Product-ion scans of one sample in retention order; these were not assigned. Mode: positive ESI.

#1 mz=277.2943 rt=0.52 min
mz | I %
239.1076 | 100.0
261.0762 | 47.8

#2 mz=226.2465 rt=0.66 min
mz | I %
154.0739 | 8.6
181.1335 | 11.0
209.1284 | 100.0
210.1318 | 11.0

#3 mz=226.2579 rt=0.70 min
mz | I %
154.0746 | 6.4
181.1334 | 13.7
209.1287 | 100.0
210.1311 | 11.0

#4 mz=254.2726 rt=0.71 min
mz | I %
166.1338 | 2.8
167.1184 | 27.1
168.1220 | 2.1
194.1292 | 35.2
195.1133 | 100.0
196.1164 | 13.1
220.1083 | 7.6
237.1344 | 3.4

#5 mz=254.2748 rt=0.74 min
mz | I %
166.1338 | 4.1
167.1183 | 22.8
168.1219 | 2.2
194.1288 | 32.4
195.1133 | 100.0
196.1157 | 12.2
220.1073 | 6.2
237.1337 | 5.1

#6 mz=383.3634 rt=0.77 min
mz | I %
158.0918 | 23.5
175.1180 | 26.1
181.0978 | 97.3
209.0919 | 100.0
230.1151 | 15.5
252.0977 | 19.5
254.1601 | 57.9
255.1437 | 53.3
269.1236 | 37.9
323.1701 | 25.6
341.1812 | 20.3
349.1556 | 18.4
366.1756 | 96.8
367.1825 | 27.5

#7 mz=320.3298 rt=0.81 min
mz | I %
188.1064 | 5.0
216.1023 | 5.8
233.1281 | 17.6
234.1313 | 3.8
254.1608 | 10.4
255.1648 | 4.5
261.1234 | 100.0
262.1258 | 10.7
263.1284 | 4.2
303.1464 | 7.1

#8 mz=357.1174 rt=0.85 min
mz | I %
147.1130 | 18.5
181.0981 | 18.5
183.1133 | 100.0
184.1155 | 19.0
211.1086 | 20.8
213.1226 | 11.8
228.1693 | 10.5
240.1356 | 12.9
244.1294 | 7.9
246.1812 | 27.6
254.1622 | 12.9
256.1651 | 19.7
257.1675 | 7.6
258.1455 | 7.1
329.2194 | 8.7
339.2008 | 8.3
340.1834 | 9.4
355.1983 | 7.8

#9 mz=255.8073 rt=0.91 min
mz | I %
169.1336 | 21.0
170.1382 | 6.5
195.1136 | 5.1
197.1287 | 100.0
198.1315 | 24.9
239.1494 | 11.7

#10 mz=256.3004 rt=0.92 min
mz | I %
152.1060 | 5.4
169.1333 | 15.1
170.1377 | 5.9
195.1147 | 5.9
197.1288 | 100.0
198.1313 | 9.7
239.1506 | 5.3

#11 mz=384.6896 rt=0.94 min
mz | I %
158.0921 | 42.6
175.1198 | 31.9
183.1128 | 100.0
184.1132 | 12.1
209.0912 | 50.6
211.1063 | 26.4
226.1178 | 11.9
240.1450 | 37.4
251.1134 | 33.2
255.1427 | 22.4
257.1611 | 24.2
268.1401 | 68.3
269.1228 | 16.5
269.1408 | 14.9
286.1498 | 53.4
297.1892 | 19.3
324.1555 | 16.0
326.1726 | 28.4
343.1977 | 14.1
349.1533 | 11.4
368.1913 | 29.9

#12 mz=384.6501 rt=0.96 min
mz | I %
158.0923 | 38.7
175.1203 | 28.7
183.1125 | 100.0
184.1154 | 25.9
209.0927 | 63.1
211.1082 | 27.7
223.1205 | 33.0
226.1200 | 20.2
240.1448 | 98.3
251.1140 | 50.0
268.1405 | 99.6
269.1402 | 22.0
286.1512 | 94.7
297.1914 | 20.6
323.1711 | 20.9
343.1992 | 33.3
368.1897 | 28.4
377.2083 | 18.1

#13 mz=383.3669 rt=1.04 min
mz | I %
206.0907 | 14.4
209.0918 | 42.5
240.1455 | 74.2
251.1138 | 41.8
255.1451 | 16.9
268.1403 | 100.0
269.1234 | 14.4
269.1419 | 28.1
286.1501 | 65.2
287.1520 | 17.3
323.1662 | 15.7
324.1540 | 20.2
349.1501 | 13.9

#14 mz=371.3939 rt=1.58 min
mz | I %
147.1146 | 11.8
148.1173 | 4.0
197.1287 | 100.0
197.1557 | 2.9
198.1329 | 12.6
213.1220 | 3.5
225.1243 | 3.5
228.1328 | 2.9
242.1844 | 4.4
260.1962 | 16.9
270.1804 | 16.8
353.2183 | 3.5

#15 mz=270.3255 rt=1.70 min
mz | I %
166.1221 | 4.4
183.1492 | 31.3
184.1533 | 3.4
211.1439 | 100.0
212.1471 | 14.9
253.1669 | 5.5

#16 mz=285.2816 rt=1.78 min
mz | I %
166.0606 | 11.8
183.0930 | 5.0
187.0889 | 5.1
194.0815 | 3.8
195.0921 | 4.5
199.0854 | 6.4
212.1181 | 100.0
213.1217 | 10.0
224.1183 | 4.3
239.1288 | 8.3
240.1133 | 4.9
257.1391 | 54.3
258.1447 | 6.8
267.1241 | 6.4
268.1075 | 17.5
269.1103 | 3.5
270.1921 | 12.8
271.1976 | 4.1

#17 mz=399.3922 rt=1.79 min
mz | I %
158.0927 | 23.0
175.1189 | 32.4
176.1225 | 6.3
197.1284 | 100.0
198.1324 | 16.1
212.1182 | 3.9
225.1238 | 12.7
226.1255 | 3.7
242.1498 | 3.7
253.1687 | 3.7
269.1250 | 5.6
271.1760 | 19.0
298.1890 | 4.3
311.2066 | 6.5
339.2038 | 5.8
340.1871 | 8.9
357.2125 | 16.8
358.2159 | 4.3
364.1956 | 3.8
381.2243 | 6.1
382.2073 | 19.0
383.2102 | 3.7

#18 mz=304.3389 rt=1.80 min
mz | I %
172.1115 | 3.0
175.0867 | 4.3
200.1065 | 11.1
217.1333 | 41.8
218.1357 | 4.3
244.1450 | 2.6
245.1285 | 100.0
246.1314 | 15.4
287.1495 | 6.1

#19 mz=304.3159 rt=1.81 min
mz | I %
175.0870 | 3.9
200.1073 | 8.5
217.1336 | 40.5
218.1361 | 4.5
244.1433 | 3.6
245.1283 | 100.0
246.1310 | 13.9
259.1537 | 2.2
287.1498 | 9.4

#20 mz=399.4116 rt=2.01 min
mz | I %
158.0929 | 26.6
175.1191 | 63.9
197.1286 | 100.0
198.1297 | 9.0
225.1229 | 18.9
229.1169 | 10.4
229.1552 | 6.1
250.1398 | 8.8
251.1376 | 6.2
269.1235 | 9.6
270.1933 | 19.1
271.1764 | 36.7
272.1800 | 10.4
293.1168 | 8.1
311.1850 | 6.6
311.2100 | 5.5
336.2033 | 6.7
339.2024 | 12.3
340.1855 | 10.8
357.2130 | 15.6
358.2139 | 6.1
381.2246 | 9.3
382.2060 | 34.2

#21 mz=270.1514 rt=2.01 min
mz | I %
166.1235 | 2.9
169.0961 | 2.2
182.1662 | 2.6
183.1490 | 32.7
184.1532 | 7.1
209.1279 | 2.1
210.1595 | 3.5
211.1446 | 100.0
212.1470 | 15.2
225.1699 | 3.3
253.1628 | 7.7

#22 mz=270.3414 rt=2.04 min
mz | I %
182.1632 | 4.8
183.1491 | 30.3
184.1521 | 4.7
210.1601 | 6.6
211.1443 | 100.0
212.1468 | 9.1
253.1658 | 6.9

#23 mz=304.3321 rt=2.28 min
mz | I %
175.0865 | 10.3
200.1064 | 11.6
203.0811 | 4.7
216.1493 | 4.5
217.1335 | 46.8
244.1444 | 6.5
245.1279 | 100.0
246.1310 | 17.1
287.1510 | 12.8

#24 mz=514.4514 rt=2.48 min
mz | I %
167.0809 | 11.3
175.1190 | 7.7
212.1385 | 8.9
213.1237 | 4.0
215.0853 | 12.1
230.1483 | 5.0
237.1346 | 5.8
245.1113 | 7.2
255.1444 | 100.0
256.1480 | 19.0
272.1715 | 18.1
386.1858 | 3.6
472.2229 | 5.8
473.2321 | 5.8

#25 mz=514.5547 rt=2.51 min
mz | I %
158.0929 | 3.4
167.0808 | 8.0
175.1177 | 6.5
197.1285 | 2.8
212.1396 | 9.5
215.0852 | 5.6
230.1510 | 7.0
255.1448 | 100.0
255.1732 | 3.0
256.1481 | 15.3
272.1713 | 12.1
273.1723 | 2.7
327.1300 | 2.4
357.7152 | 2.5
386.1807 | 3.0
472.2190 | 6.2
473.2227 | 3.4
481.2337 | 2.9

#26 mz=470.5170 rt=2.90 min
mz | I %
147.1143 | 25.7
183.1126 | 41.0
197.1293 | 74.6
211.1077 | 17.1
225.1239 | 19.4
228.1709 | 17.5
229.1544 | 35.2
244.1632 | 26.7
246.1806 | 65.7
247.1872 | 29.8
258.1783 | 48.9
260.1957 | 100.0
261.1984 | 19.1
270.1233 | 17.8
296.1929 | 22.5
324.1920 | 17.5
368.1865 | 16.5
425.2732 | 17.5

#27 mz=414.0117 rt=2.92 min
mz | I %
166.0603 | 10.0
176.0823 | 10.0
195.1095 | 5.9
203.0944 | 4.7
204.0753 | 5.7
221.1027 | 100.0
222.1057 | 10.4
237.1332 | 3.6
249.0977 | 57.4
250.1021 | 9.5
267.1096 | 6.3
272.1709 | 11.7
285.1318 | 4.2
303.1458 | 11.2
383.2409 | 5.3
396.1650 | 5.2
400.2647 | 17.4
401.2668 | 5.1
412.2293 | 4.6

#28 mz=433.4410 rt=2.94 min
mz | I %
166.0872 | 5.1
181.0974 | 4.9
206.0925 | 3.5
209.0922 | 16.3
210.0965 | 3.3
223.1173 | 4.0
226.1193 | 3.2
227.1027 | 2.4
240.1450 | 7.8
241.1467 | 2.8
244.1284 | 2.7
251.1142 | 13.0
252.0965 | 3.1
268.1407 | 13.0
269.1246 | 4.4
286.1508 | 100.0
287.1528 | 11.7
291.1356 | 2.5
305.1599 | 7.9
306.1640 | 2.6
370.1856 | 2.3
374.1733 | 3.1
399.1634 | 2.8
416.1904 | 3.0

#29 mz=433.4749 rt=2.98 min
mz | I %
166.0866 | 4.0
181.0960 | 3.0
206.0905 | 3.3
209.0922 | 17.8
210.0942 | 2.2
223.1193 | 3.4
226.1189 | 2.4
227.1037 | 3.8
240.1456 | 7.9
251.1134 | 14.1
252.1177 | 2.5
262.1551 | 2.8
263.1386 | 2.5
268.1405 | 12.5
269.1232 | 5.7
269.1456 | 2.8
286.1504 | 100.0
287.1534 | 17.8
288.1548 | 3.6
291.1325 | 2.7
305.1601 | 10.7
306.1650 | 2.2
373.1824 | 2.6
374.1701 | 4.5
399.1657 | 2.5
416.1936 | 3.8

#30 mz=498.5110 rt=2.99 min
mz | I %
158.0929 | 8.5
175.1194 | 62.0
197.1290 | 28.3
198.1314 | 5.8
215.1386 | 5.5
225.1238 | 9.9
226.1263 | 3.9
232.1659 | 4.3
239.1488 | 4.1
255.1449 | 11.8
257.1603 | 100.0
258.1629 | 11.9
271.1763 | 8.9
274.1866 | 7.7
296.1974 | 8.3
324.1897 | 8.5
370.2472 | 5.8
433.2197 | 7.6
456.2822 | 7.9
457.2822 | 5.5
480.2894 | 5.2
496.2861 | 19.0

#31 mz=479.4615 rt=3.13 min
mz | I %
183.1494 | 100.0
184.1526 | 17.4
211.1440 | 70.2
212.1477 | 8.7
213.0730 | 6.9
224.0923 | 4.4
235.1182 | 6.6
249.1579 | 17.8
250.1609 | 5.9
252.0872 | 4.6
253.1294 | 12.6
260.1559 | 6.2
269.1125 | 59.2
270.1168 | 8.7
275.1628 | 4.9
277.1545 | 15.4
278.1583 | 5.1
363.2096 | 4.8
364.1871 | 8.6
369.7066 | 5.2
374.2079 | 12.4
382.1937 | 7.1
392.1793 | 6.9
393.1834 | 5.2
435.2613 | 4.5
477.2427 | 5.3

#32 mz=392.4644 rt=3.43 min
mz | I %
182.0826 | 7.8
183.1491 | 100.0
184.1525 | 17.2
211.1440 | 27.8
212.1481 | 5.0
223.1579 | 3.5
272.1707 | 5.0
295.1642 | 26.2
304.1793 | 4.3
304.6745 | 4.7
361.6895 | 4.7

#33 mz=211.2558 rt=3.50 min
mz | I %
153.0661 | 18.0
154.0744 | 89.7
155.0813 | 16.0
155.1543 | 17.1
166.1223 | 18.4
183.1493 | 100.0
194.1166 | 32.2

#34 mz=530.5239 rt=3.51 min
mz | I %
175.1192 | 14.6
211.1454 | 9.7
212.1400 | 9.2
213.1233 | 8.9
230.1499 | 9.0
231.1115 | 17.1
244.1286 | 7.1
247.1357 | 5.1
254.1615 | 4.6
255.1448 | 100.0
256.1484 | 12.4
272.1720 | 11.5
287.1530 | 4.7
321.1523 | 5.6
442.2454 | 6.6
483.2061 | 5.0
489.2519 | 5.0
528.2518 | 4.6

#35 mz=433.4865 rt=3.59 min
mz | I %
173.0922 | 100.0
174.0946 | 16.6
213.1571 | 4.7
219.1493 | 7.2
233.1649 | 43.5
234.1682 | 8.2
244.1297 | 13.2
245.1304 | 7.4
255.0659 | 9.3
261.1600 | 8.8
320.1582 | 19.5
343.1982 | 4.8

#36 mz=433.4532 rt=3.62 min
mz | I %
173.0926 | 100.0
174.0955 | 14.3
211.1399 | 4.4
217.1324 | 5.7
233.1646 | 62.6
234.1676 | 17.0
245.1261 | 10.9
261.1585 | 14.6
279.1676 | 4.5
281.1782 | 5.6
320.1602 | 33.9
321.1622 | 9.0
338.1830 | 5.0
341.1913 | 5.0
342.1900 | 4.4
345.6971 | 6.3
413.2276 | 5.6

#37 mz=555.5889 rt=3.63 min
mz | I %
197.1278 | 14.1
211.1443 | 5.0
213.1249 | 4.6
213.1579 | 18.2
214.1263 | 5.5
214.1669 | 4.5
233.1640 | 4.9
240.1384 | 5.5
244.1288 | 100.0
245.1310 | 11.9
329.1817 | 38.4
330.1840 | 7.1
343.1961 | 11.4

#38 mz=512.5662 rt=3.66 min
mz | I %
197.1276 | 18.9
211.1437 | 100.0
213.1241 | 91.9
271.1756 | 78.9
288.2043 | 22.2
301.1687 | 24.8
303.1352 | 33.0
364.1720 | 25.2
404.8787 | 25.6
416.2242 | 24.4
460.2437 | 22.2
470.2961 | 20.4

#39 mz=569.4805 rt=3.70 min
mz | I %
175.1188 | 7.7
211.1443 | 6.1
212.1376 | 7.2
213.1231 | 6.0
230.1498 | 9.5
253.9979 | 2.3
255.1448 | 100.0
256.1471 | 16.4
270.1234 | 22.6
270.1469 | 2.9
271.1258 | 2.1
272.1715 | 18.6
280.1068 | 2.6
287.1977 | 2.6
298.1181 | 9.7
327.1681 | 3.0
357.0664 | 2.3
416.1944 | 2.3
441.2245 | 2.3
527.2578 | 5.8
566.3417 | 2.2

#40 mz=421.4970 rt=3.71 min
mz | I %
183.1511 | 2.3
211.1441 | 100.0
212.1465 | 15.8
286.0392 | 2.4

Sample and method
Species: Sorangium cellulosum
MS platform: maXis 4G
Sample: method: auto-MS2; extract: culture extract; strain: So ce38; medium: M medium
Title: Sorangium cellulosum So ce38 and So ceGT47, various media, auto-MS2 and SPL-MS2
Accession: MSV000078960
